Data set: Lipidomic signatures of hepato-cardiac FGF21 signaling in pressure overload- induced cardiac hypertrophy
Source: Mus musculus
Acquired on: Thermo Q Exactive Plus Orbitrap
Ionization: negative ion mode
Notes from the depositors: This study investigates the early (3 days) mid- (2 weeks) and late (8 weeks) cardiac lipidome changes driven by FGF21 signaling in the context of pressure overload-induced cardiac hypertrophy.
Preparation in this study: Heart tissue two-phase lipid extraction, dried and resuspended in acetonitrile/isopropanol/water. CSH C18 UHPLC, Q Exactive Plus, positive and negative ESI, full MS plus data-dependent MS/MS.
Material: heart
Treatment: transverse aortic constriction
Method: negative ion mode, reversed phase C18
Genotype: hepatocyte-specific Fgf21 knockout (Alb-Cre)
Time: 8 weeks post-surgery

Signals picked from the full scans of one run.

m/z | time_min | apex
226.9088 | 7.62 | 6.6e4
423.0083 | 7.62 | 5.7e4
342.8557 | 7.63 | 1.1e5
798.5452 | 7.66 | 3.0e5
762.6011 | 7.66 | 2.0e5
913.5819 | 7.66 | 8.3e4
341.8578 | 7.67 | 7.8e4
232.9295 | 7.67 | 7.1e4
220.9837 | 7.67 | 6.4e4
946.5804 | 7.68 | 1.6e5
355.0204 | 7.68 | 1.2e5
842.5922 | 7.68 | 7.9e4
231.0047 | 7.68 | 7.1e4
182.9864 | 7.68 | 5.8e4
474.2863 | 7.68 | 5.7e4
235.1084 | 7.69 | 7.3e4
593.0436 | 7.69 | 6.9e4
1027.5229 | 7.71 | 3.0e5
1026.5234 | 7.71 | 1.7e5
230.9312 | 7.71 | 1.2e5
571.0409 | 7.71 | 6.2e4
192.8894 | 7.72 | 3.6e5
220.8768 | 7.72 | 2.7e5
218.8771 | 7.72 | 1.9e5
221.8780 | 7.72 | 1.8e5
176.8865 | 7.72 | 1.2e5
365.0244 | 7.72 | 9.4e4
154.9913 | 7.72 | 7.6e4
284.9969 | 7.72 | 6.7e4
258.0075 | 7.72 | 6.6e4
395.0150 | 7.72 | 6.4e4
531.0269 | 7.72 | 5.9e4
195.0065 | 7.72 | 5.9e4
219.8780 | 7.74 | 3.3e5
160.8850 | 7.74 | 3.0e5
203.9401 | 7.74 | 2.9e5
157.8840 | 7.74 | 2.2e5
154.9728 | 7.74 | 1.7e5
172.8886 | 7.74 | 1.1e5
283.2643 | 7.74 | 1.0e5
206.9877 | 7.74 | 9.8e4
225.1239 | 7.74 | 9.3e4
801.5493 | 7.74 | 8.5e4
180.8892 | 7.74 | 8.5e4
347.0338 | 7.74 | 6.5e4
435.0272 | 7.74 | 6.4e4
543.0465 | 7.74 | 6.3e4
461.0068 | 7.74 | 6.1e4
868.5647 | 7.77 | 3.8e5
819.5559 | 7.77 | 3.7e5
180.9723 | 7.77 | 1.2e5
547.0214 | 7.77 | 9.3e4
877.7394 | 7.77 | 8.6e4
838.4333 | 7.77 | 7.7e4
245.0040 | 7.77 | 6.8e4
455.0147 | 7.77 | 5.8e4
895.5823 | 7.78 | 3.7e5
163.8864 | 7.78 | 2.5e5
822.4394 | 7.78 | 1.9e5
212.9973 | 7.78 | 1.1e5
900.3936 | 7.78 | 9.8e4
583.0390 | 7.78 | 7.9e4
174.8868 | 7.78 | 7.5e4
611.0340 | 7.78 | 7.5e4
230.9878 | 7.78 | 7.3e4
171.0188 | 7.78 | 6.9e4
178.9767 | 7.78 | 6.4e4
717.0571 | 7.78 | 6.3e4
585.0181 | 7.78 | 6.1e4
661.0316 | 7.78 | 5.9e4
155.8857 | 7.79 | 3.9e5
178.8872 | 7.79 | 2.1e5
224.8797 | 7.79 | 1.6e5
870.4454 | 7.79 | 1.6e5
339.0083 | 7.79 | 8.6e4
163.8883 | 7.79 | 7.5e4
451.0393 | 7.79 | 7.4e4
391.0027 | 7.79 | 5.9e4
297.2436 | 7.79 | 5.7e4
1028.5238 | 7.81 | 1.7e5
715.5765 | 7.81 | 1.5e5
175.8876 | 7.81 | 1.0e5
763.5108 | 7.81 | 6.4e4
216.8789 | 7.82 | 2.4e5
230.9311 | 7.82 | 1.3e5
947.5825 | 7.82 | 1.2e5
206.9719 | 7.82 | 8.3e4
419.0329 | 7.82 | 8.3e4
483.0454 | 7.82 | 6.1e4
233.9303 | 7.83 | 1.1e5
579.0277 | 7.83 | 7.9e4
433.0484 | 7.83 | 7.6e4
245.0039 | 7.83 | 6.9e4
381.0195 | 7.83 | 6.9e4
173.0807 | 7.83 | 6.7e4
158.8919 | 7.84 | 3.7e5
871.5675 | 7.84 | 8.6e4
507.0286 | 7.84 | 6.8e4
629.0249 | 7.84 | 6.8e4
236.9299 | 7.85 | 1.7e5
